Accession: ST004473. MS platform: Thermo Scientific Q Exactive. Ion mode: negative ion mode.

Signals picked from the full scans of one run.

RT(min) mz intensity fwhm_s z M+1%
2.59 401.255 1.5e6 10 - -
2.59 501.235 1.3e6 14 - -
2.60 355.177 3.5e6 13 - -
2.60 369.155 3.0e6 12 - -
2.60 279.124 1.5e6 7 - -
2.60 345.119 1.2e6 16 - -
2.60 449.203 9.2e5 3 - -
2.60 389.542 8.4e6 2 - -
2.60 387.203 3.5e6 16 - -
2.60 329.124 3.5e6 15 - -
2.60 355.140 2.5e6 14 - -
2.60 475.255 1.8e6 12 - -
2.60 163.076 1.4e6 11 - -
2.60 435.224 1.2e6 10 - -
2.60 357.119 1.1e6 14 - -
2.60 439.196 1.0e6 3 - -
2.60 330.201 9.5e5 6 - -
2.61 341.270 3.5e6 6 1 24
2.61 315.181 3.0e6 27 - -
2.61 315.109 2.6e6 16 - -
2.61 403.270 1.7e6 6 - -
2.61 153.056 1.5e6 16 - -
2.61 257.103 1.2e7 13 1 13
2.61 241.145 7.5e6 8 1 15
2.61 389.183 5.0e6 13 1 25
2.61 373.150 3.8e6 12 - -
2.61 413.181 2.8e6 10 - -
2.61 114.936 2.8e6 5 - -
2.61 387.239 1.9e6 11 - -
2.61 116.934 1.6e6 4 - -
2.61 315.058 1.2e6 8 - -
2.61 125.097 9.5e5 17 - -
2.62 345.156 5.1e6 15 - -
2.62 401.181 2.9e6 15 - -
2.62 123.902 1.8e6 4 - -
2.62 333.229 1.7e6 5 - -
2.62 372.174 1.2e6 12 - -
2.62 383.136 1.1e6 14 - -
2.62 445.281 9.3e5 4 - -
2.62 137.097 8.8e5 8 - -
2.62 357.192 5.4e6 12 - -
2.62 433.317 4.2e6 5 1 26
2.62 331.177 3.2e6 13 - -
2.62 389.004 2.1e6 2 - -
2.62 229.181 2.0e6 6 - -
2.62 421.207 1.8e6 8 - -
2.63 299.150 5.0e6 16 1 18
2.63 415.234 4.0e6 10 1 23
2.63 303.109 3.1e6 9 - -
2.63 445.199 1.5e6 4 - -
2.63 434.211 1.1e6 6 - -
2.63 231.051 1.1e6 14 - -
2.64 473.238 2.2e6 14 - -
2.64 371.135 1.8e6 11 - -
2.64 487.255 1.7e6 12 - -
2.64 373.046 1.1e7 8 1 26
2.64 301.129 1.0e7 9 1 16
2.64 327.254 6.8e6 7 1 21
2.64 433.208 5.2e6 7 - -
2.64 255.088 5.0e6 13 - -
2.64 199.134 4.0e6 6 - -
2.64 225.077 2.4e6 11 - -
2.64 419.229 2.4e6 9 - -
2.64 405.213 1.8e6 9 - -
2.64 345.228 1.6e6 10 - -
2.64 473.275 1.5e6 13 - -
2.64 358.159 1.1e6 7 - -
2.65 417.214 6.3e6 10 - -
2.65 287.150 4.8e6 10 - -
2.65 297.135 3.7e6 13 1 19
2.65 431.229 3.5e6 10 - -
2.65 403.234 2.4e6 9 - -
2.65 489.270 1.2e6 14 - -
2.65 287.223 9.9e5 6 - -
2.65 149.061 9.9e5 8 - -
2.66 313.130 1.0e7 6 1 16
2.66 285.134 4.7e6 16 - -
2.66 295.119 2.9e6 8 - -
2.66 375.042 1.9e6 8 - -
2.66 189.040 1.6e6 30 - -
2.66 145.014 1.5e6 8 - -
2.66 433.011 1.1e6 12 - -
2.66 454.052 1.0e6 4 - -
2.66 165.041 3.7e7 5 1 4
2.66 315.145 1.6e7 7 1 17
2.66 357.156 5.0e6 13 - -
2.66 361.187 4.0e6 7 - -
2.66 345.192 3.8e6 9 1 22
2.66 166.040 3.7e6 5 - -
2.66 197.082 3.6e6 15 - -
2.66 343.140 3.3e6 17 - -
2.66 153.092 2.5e6 12 - -
2.66 267.124 2.0e6 14 - -
2.66 215.165 1.9e6 5 - -
2.66 129.092 1.8e6 6 - -
2.66 167.071 1.4e6 15 - -
2.66 491.250 1.4e6 8 - -
2.66 151.076 1.3e6 9 - -
2.66 477.271 1.1e6 7 - -
2.66 197.118 1.0e6 10 - -
